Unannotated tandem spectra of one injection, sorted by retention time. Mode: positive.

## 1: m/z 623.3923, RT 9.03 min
strong (>30%): 170.902 203.188 285.221 288.915 311.294 406.216 411.176 420.343 423.347 427.303 428.207 524.261 558.841 621.381

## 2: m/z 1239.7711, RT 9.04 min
strong (>30%): 639.265 640.268
medium (5-30%): 641.276 643.270
weak (<5%): 226.952 226.970 393.957 637.358 639.379 640.200 642.274 719.887 803.834 1174.779

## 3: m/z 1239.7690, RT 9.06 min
strong (>30%): 639.266 640.267
medium (5-30%): 158.967 164.031 183.116 637.270 641.269 642.268 762.542
weak (<5%): 392.012 609.279 640.395 1179.824 1237.150

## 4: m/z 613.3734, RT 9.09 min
strong (>30%): 172.114
medium (5-30%): 116.050 173.115 174.114 225.895 254.060 298.915 344.917 357.059 411.107 476.696 587.355 611.302 611.377

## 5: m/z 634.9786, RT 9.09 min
strong (>30%): 105.066 107.071 131.084 226.951 251.096 313.276 362.091 362.925 430.913 508.236 571.357 572.333 601.561 633.398

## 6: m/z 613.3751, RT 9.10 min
strong (>30%): 172.114 173.116 611.361 611.400
medium (5-30%): 105.070 116.051 223.104 283.218 286.038 441.153 444.182 535.328 546.225 547.346

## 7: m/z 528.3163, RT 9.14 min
strong (>30%): 119.084 208.099 267.091 287.174 318.036 324.198 407.235 424.912 428.237 460.256 525.311 525.369 525.854 526.281

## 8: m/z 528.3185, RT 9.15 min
strong (>30%): 158.963 165.035 172.114 215.143 321.152 334.188 411.314 443.455 473.348 485.746 493.085 525.271 525.331 526.313

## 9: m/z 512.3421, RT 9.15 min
strong (>30%): 212.042 235.128 247.123 259.125 343.053 358.170 445.330 457.281 475.336 494.217 499.300 509.586 510.262 510.356

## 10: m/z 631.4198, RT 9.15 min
strong (>30%): 191.105 215.110 226.947 245.156 263.138 311.177 314.010 351.109 361.234 362.924 429.214 445.196 481.274 595.350

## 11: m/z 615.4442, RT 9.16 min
strong (>30%): 105.083 226.959 252.878 281.189 331.168 406.252 424.904 443.237 486.237 510.312 529.184 543.253 554.142 613.360

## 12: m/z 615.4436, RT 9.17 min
strong (>30%): 92.954 105.089 114.070 219.133 403.361 528.295 535.299 599.178 611.928 612.377 613.283 613.341 613.392 615.444

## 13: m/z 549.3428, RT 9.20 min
strong (>30%): 214.101 269.115 271.133 313.343 330.936 352.143 428.216 444.190 464.157 479.250 519.251 523.987 546.522 547.340

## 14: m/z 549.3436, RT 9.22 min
strong (>30%): 121.064 177.094 268.299 327.124 413.010 413.297 428.210 430.914 483.209 511.346 546.290 546.331 547.343 549.351

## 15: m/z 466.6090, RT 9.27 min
strong (>30%): 209.194 240.934 242.286 338.194 344.038 366.137 417.207 424.194 425.261 430.299 430.903 458.699 463.768 464.310

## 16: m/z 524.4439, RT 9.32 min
strong (>30%): 484.228 485.232 486.227 522.595
medium (5-30%): 391.291 455.245 482.213 487.226
weak (<5%): 106.075 166.942 344.182 428.147 521.267 522.391

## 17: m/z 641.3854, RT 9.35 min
strong (>30%): 639.286
medium (5-30%): 134.083 226.954 486.342 637.391
weak (<5%): 165.129 242.899 279.071 336.929 422.205 440.919 443.212 563.144 592.314

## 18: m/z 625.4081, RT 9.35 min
strong (>30%): 135.006 170.055 226.950 282.104 312.291 340.361 359.202 397.289 473.798 526.290 580.963 581.419 597.075 622.812

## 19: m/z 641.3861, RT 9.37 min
strong (>30%): 639.286
medium (5-30%): 193.177 363.174 443.200 639.374 639.501
weak (<5%): 310.216 315.143 356.203 394.830 433.372 570.930 600.689 601.836

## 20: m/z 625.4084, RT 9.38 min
strong (>30%): 105.071 175.074 185.892 284.117 291.113 291.717 300.132 321.142 325.155 339.154 428.223 567.478 617.139 623.296

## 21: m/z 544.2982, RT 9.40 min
strong (>30%): 282.155 290.302 295.954 339.374 347.164 370.335 413.197 451.483 456.860 468.947 471.139 496.689 528.480 537.291

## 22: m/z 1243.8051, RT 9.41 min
strong (>30%): 641.281 642.286
medium (5-30%): 226.951 643.280 644.286
weak (<5%): 287.086 625.310 639.279 645.275 647.296 648.260 765.194 1070.583 1181.419

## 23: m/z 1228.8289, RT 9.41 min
strong (>30%): 625.308 626.308
medium (5-30%): 627.314
weak (<5%): 158.964 185.952 357.124 466.893 544.274 628.248 629.440 647.284 704.291 1184.184 1225.768

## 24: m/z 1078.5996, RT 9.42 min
strong (>30%): 568.176 569.180 570.175 571.177
medium (5-30%): 572.175

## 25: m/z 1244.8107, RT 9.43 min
strong (>30%): 641.282 642.280
medium (5-30%): 226.955 430.920 474.574 625.317 639.289 643.287 644.276
weak (<5%): 462.295 558.883 626.293 832.521 1178.034

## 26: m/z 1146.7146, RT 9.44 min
strong (>30%): 544.209 545.215 546.208 641.270
medium (5-30%): 158.966 357.326 398.893 423.961 428.211 528.244 547.204 548.200 624.875 642.287

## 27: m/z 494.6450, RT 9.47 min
strong (>30%): 105.070 115.898 156.138 164.154 198.137 218.103 226.953 242.287 288.927 392.209 413.180 428.217 429.202 492.549

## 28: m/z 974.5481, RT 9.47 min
strong (>30%): 568.177 569.180 570.174
medium (5-30%): 226.953 571.178
weak (<5%): 172.119 572.173

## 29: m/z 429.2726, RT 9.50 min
strong (>30%): 218.103 226.951
medium (5-30%): 109.100 116.051 156.137 158.963 164.118 172.112 192.099 219.105 220.096 427.299
weak (<5%): 198.804 221.104

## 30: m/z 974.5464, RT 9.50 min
strong (>30%): 568.175 569.179 570.174
medium (5-30%): 226.951 571.175 572.174
weak (<5%): 156.148 172.116 294.936 549.345 568.308 569.969 573.166 718.877

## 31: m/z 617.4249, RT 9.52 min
strong (>30%): 105.065 226.951 257.120 267.212 305.169 346.964 371.156 407.159 426.181 532.283 552.381 614.260 614.382 615.480

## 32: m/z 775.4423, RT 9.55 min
strong (>30%): 226.952 233.098 237.181 274.117 294.938 393.219 514.366 559.453 565.343 568.816 581.276 772.375 773.469 775.448

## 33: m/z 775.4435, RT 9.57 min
strong (>30%): 158.964 226.950 428.210 430.908 498.904 508.368 720.384 771.455 773.492
medium (5-30%): 306.885 335.962 429.251 432.925 738.961

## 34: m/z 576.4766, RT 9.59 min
strong (>30%): 135.050 135.083 153.124 158.107 226.947 276.156 429.210 565.390 573.166 573.374 573.404 573.907 574.408 574.911

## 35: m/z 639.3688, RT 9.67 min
strong (>30%): 226.951 362.926 363.180 430.923 634.406 636.143 636.388 637.422 639.371
medium (5-30%): 303.162 319.029 554.374 557.875 620.404

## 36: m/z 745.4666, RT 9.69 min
strong (>30%): 640.274 641.279
medium (5-30%): 642.277
weak (<5%): 643.281

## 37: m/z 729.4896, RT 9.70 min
strong (>30%): 624.299 625.304
medium (5-30%): 626.307
weak (<5%): 533.245 627.313

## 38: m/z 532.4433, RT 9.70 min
strong (>30%): 48.993 123.047 226.945 399.875 463.377 468.794 492.297 521.366 521.875 522.375 529.881 530.177 530.377 530.892

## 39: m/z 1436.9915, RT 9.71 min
strong (>30%): 624.299 625.303 729.370 730.372
medium (5-30%): 626.307 731.380
weak (<5%): 627.318

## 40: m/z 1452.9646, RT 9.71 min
strong (>30%): 640.272 641.274 745.339 746.347
medium (5-30%): 642.277 643.280 747.351 748.337
weak (<5%): 625.286 634.609 644.278 729.361 746.446 750.360

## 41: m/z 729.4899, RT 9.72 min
strong (>30%): 624.300 625.306
medium (5-30%): 626.310 627.312

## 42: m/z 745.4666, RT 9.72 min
strong (>30%): 640.273 641.278
medium (5-30%): 642.278 643.277
weak (<5%): 644.276 745.459

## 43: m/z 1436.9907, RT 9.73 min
strong (>30%): 624.299 625.305 729.370 730.370
medium (5-30%): 626.309 731.375
weak (<5%): 627.317 732.374

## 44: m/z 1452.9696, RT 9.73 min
strong (>30%): 640.274 641.275 745.342 746.347
medium (5-30%): 642.278 643.286 747.348 748.349
weak (<5%): 335.830 644.281 645.097 721.151 743.749 745.453

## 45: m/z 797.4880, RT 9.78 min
strong (>30%): 624.297 625.301
medium (5-30%): 130.096 175.036 223.053 241.118 374.888 428.204 489.364 625.820 626.308 647.287 729.366 731.372

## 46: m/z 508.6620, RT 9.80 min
strong (>30%): 176.112 201.057 226.953 235.167 236.172 254.284 255.135 287.156 289.247 292.209 342.178 343.188 373.172 385.243

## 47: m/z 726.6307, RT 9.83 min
strong (>30%): 624.300 625.305
medium (5-30%): 626.308
weak (<5%): 533.242 534.247

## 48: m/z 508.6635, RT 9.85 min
strong (>30%): 134.088 149.098 257.296 265.043 266.279 288.917 306.900 342.184 354.080 467.349 468.951 472.759 492.515 506.596

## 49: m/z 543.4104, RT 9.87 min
strong (>30%): 190.127 208.105 214.156 225.038 230.084 243.173 268.861 362.943 510.845 540.345 540.617 540.978 541.324 541.364

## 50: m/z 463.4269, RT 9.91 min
strong (>30%): 105.075 119.004 222.250 222.989 223.126 226.953 242.283 315.295 379.075 401.310 432.258 439.875 448.326 461.397

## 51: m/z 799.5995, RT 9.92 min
strong (>30%): 226.948 335.178 430.918 487.263 524.821 534.227 624.300 626.302 730.376 731.366 743.403 744.412 784.433 797.438

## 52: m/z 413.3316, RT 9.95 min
strong (>30%): 371.155 410.469 411.474
medium (5-30%): 210.896 259.901 278.137 301.141 301.201 301.961 352.722 372.168 382.857 394.407 411.308

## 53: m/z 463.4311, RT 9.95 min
strong (>30%): 129.084 158.963 205.099 214.253 226.950 242.281 304.703 369.278 459.748 460.273 461.337

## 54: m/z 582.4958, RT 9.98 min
strong (>30%): 133.982 172.112 175.960 226.954 235.113 243.169 283.302 384.257 388.289 425.249 447.890 538.199 547.337 580.441

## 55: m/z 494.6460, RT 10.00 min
strong (>30%): 145.900 146.957 226.948 242.283 243.284 253.087 270.311 294.934 362.919 367.099 392.216 401.058 477.335 492.551

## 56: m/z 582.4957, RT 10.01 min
strong (>30%): 131.045 141.052 179.203 218.103 242.943 243.174 244.182 247.021 329.175 477.892 539.368 547.341 579.286 580.407

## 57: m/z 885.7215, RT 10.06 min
strong (>30%): 413.264 494.564 495.298 496.302
medium (5-30%): 301.141 414.268 495.568 497.306
weak (<5%): 226.950 362.930 496.569 498.904 531.241 592.263

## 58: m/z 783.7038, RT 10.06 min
strong (>30%): 393.296 413.266
medium (5-30%): 158.975 165.139 189.022 226.951 301.139 362.937 394.301 414.267 543.278 591.349 779.568 781.469

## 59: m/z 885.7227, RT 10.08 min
strong (>30%): 413.266 494.565 495.299 495.566
medium (5-30%): 414.267 496.302 496.567 497.295 549.253 560.223 592.263 609.267 610.276 883.586

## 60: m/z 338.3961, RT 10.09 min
strong (>30%): 100.114 109.100 258.276 263.176 282.279 296.296 298.313 303.302 304.301 304.322 306.142 321.313 322.314
medium (5-30%): 268.285

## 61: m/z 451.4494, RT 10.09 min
strong (>30%): 413.264
medium (5-30%): 414.267
weak (<5%): 116.965 161.993 176.009 184.186 189.006 260.102 301.138 310.871 340.921 407.339 413.078 426.073

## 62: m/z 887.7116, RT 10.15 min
strong (>30%): 413.264 494.564 495.565
medium (5-30%): 158.965 226.950 362.929 367.112 368.113 495.299 496.262 497.265 591.257 592.262 609.277

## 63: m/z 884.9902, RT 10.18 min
strong (>30%): 494.565 495.566
medium (5-30%): 226.947 414.268 492.545 495.300 496.310 496.567 549.246 609.257 743.415 881.528 882.579 883.425

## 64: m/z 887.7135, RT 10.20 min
strong (>30%): 494.564 495.568
medium (5-30%): 226.951 293.128 362.923 413.261 495.303 496.259 496.576 498.898 591.250 592.263 611.273 823.532

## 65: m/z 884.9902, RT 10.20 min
strong (>30%): 494.564 495.568
medium (5-30%): 226.950 337.154 464.764 473.375 496.265 496.568 498.525 524.335 591.262 759.474 778.718 882.588

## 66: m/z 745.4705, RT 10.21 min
strong (>30%): 640.270 641.279 642.281
medium (5-30%): 200.950 226.950 251.119 362.933 413.272 442.870 548.785 643.283 644.295 743.330 743.464

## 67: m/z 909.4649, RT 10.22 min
strong (>30%): 172.115 485.120 486.125 487.120
medium (5-30%): 173.117 218.103 362.923 414.261 430.913 439.138 441.130 489.117 522.593 770.851

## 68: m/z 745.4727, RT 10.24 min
strong (>30%): 640.270 641.279 642.282
medium (5-30%): 226.949 241.157 354.199 357.153 511.208 643.276 709.379 741.525 743.345 743.359 743.468

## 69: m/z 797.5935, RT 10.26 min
strong (>30%): 413.266
medium (5-30%): 158.963 226.952 329.203 362.927 410.472 414.263 431.197 592.813 733.518 741.384 782.450 794.466 795.536

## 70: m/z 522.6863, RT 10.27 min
strong (>30%): 178.009 184.887 206.121 270.311 373.189 388.846 413.266 418.724 438.769 446.780 479.054 498.996 517.737 520.584

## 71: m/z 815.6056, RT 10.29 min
strong (>30%): 226.951 351.190 759.394 760.399
medium (5-30%): 283.121 429.240 566.329 704.337 745.169 760.534 761.425 801.428 813.430 813.497

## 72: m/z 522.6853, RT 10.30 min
strong (>30%): 157.175 176.153 184.887 187.031 238.254 241.120 385.232 388.838 389.839 413.267 435.353 488.824 519.835 520.573

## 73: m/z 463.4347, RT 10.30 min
strong (>30%): 184.887 195.886 214.255 218.103 226.950 241.086 242.965 286.035 294.938 337.853 412.363 460.789 461.280 461.333

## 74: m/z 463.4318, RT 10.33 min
strong (>30%): 151.110 157.013 184.893 208.919 212.994 219.090 226.947 227.955 242.277 270.308 319.250 330.831 416.954 418.150

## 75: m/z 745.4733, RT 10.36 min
strong (>30%): 226.949 640.273 641.278 642.279 743.352

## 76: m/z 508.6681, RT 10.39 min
strong (>30%): 90.976 165.107 166.932 186.892 226.950 227.259 231.027 242.925 256.300 306.903 407.689 439.158 453.797 505.409

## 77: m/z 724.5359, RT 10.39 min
strong (>30%): 103.052 106.073 178.966 226.951 320.867 343.171 475.822 511.264 533.246 602.319 609.264 624.301 721.390 721.459

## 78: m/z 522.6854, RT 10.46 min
strong (>30%): 148.085 184.889 227.142 258.134 272.699 296.211 301.209 320.863 327.236 353.240 388.842 489.300 503.385 520.584

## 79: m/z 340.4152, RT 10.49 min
strong (>30%): 135.112 191.186 239.236 273.735 299.198 321.317 324.219 338.341

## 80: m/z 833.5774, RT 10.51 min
strong (>30%): 226.950 728.359 729.372
medium (5-30%): 158.962 430.915 494.569 610.286 611.300 624.297 625.300 634.885 702.862 730.373 731.379

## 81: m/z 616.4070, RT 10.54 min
strong (>30%): 226.943 264.800 279.217 362.917 378.322 393.213 428.215 447.304 489.299 498.777 500.757 582.905 612.913 613.393

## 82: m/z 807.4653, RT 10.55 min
strong (>30%): 744.335 745.336
medium (5-30%): 152.154 216.953 226.950 291.129 313.251 357.191 450.783 641.270 709.387 746.349 747.347 770.854

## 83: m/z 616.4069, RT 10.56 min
strong (>30%): 105.071 158.963 210.117 226.955 249.192 519.309 582.394 593.839 611.427 611.923 612.435 612.927 613.412 614.432

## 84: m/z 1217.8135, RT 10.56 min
strong (>30%): 640.267 641.271 642.265 643.269
medium (5-30%): 158.960 278.918 306.891 338.172 395.300 499.004 644.270 764.562 801.518 1015.679

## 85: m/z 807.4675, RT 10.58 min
strong (>30%): 226.948 744.335 745.336 746.333
medium (5-30%): 147.079 294.952 352.187 362.917 399.183 427.183 441.294 566.886 640.298 805.524

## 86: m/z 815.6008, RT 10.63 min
strong (>30%): 226.949 362.934 480.544 706.390 749.500 757.395 759.398 760.408 761.417 812.497 813.445
medium (5-30%): 431.194 432.191 527.870

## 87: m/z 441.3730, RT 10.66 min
strong (>30%): 438.502 439.506
medium (5-30%): 158.964 238.899 371.166 372.159
weak (<5%): 218.104 226.950 262.906 303.249 352.853 411.705 439.152 439.785

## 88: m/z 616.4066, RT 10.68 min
strong (>30%): 179.107 226.949 367.665 461.866 491.798 519.077 582.411 584.882 598.537 612.441 612.929 613.480 613.578 614.109

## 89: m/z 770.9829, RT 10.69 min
strong (>30%): 226.950 498.904 634.875
medium (5-30%): 159.969 279.140 305.161 311.199 362.940 430.917 432.927 437.169 566.889 697.419 720.414

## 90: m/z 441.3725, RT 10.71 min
strong (>30%): 438.503 439.505
medium (5-30%): 158.966 371.159
weak (<5%): 226.950 258.281 315.159 316.165 330.209 357.210 372.165 379.819 398.254 439.275

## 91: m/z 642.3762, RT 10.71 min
strong (>30%): 640.266 640.444
medium (5-30%): 116.051 336.929 338.996 377.094 379.091 447.815 453.133 454.123 468.152 471.155 640.173 640.373

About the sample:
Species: Cyanobacteria
Instrument: maXis
Preparation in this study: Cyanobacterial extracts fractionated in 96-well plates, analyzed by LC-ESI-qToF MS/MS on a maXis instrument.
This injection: method: LC-ESI-qToF MS/MS, maXis
Project: Cyanobacteria
Repository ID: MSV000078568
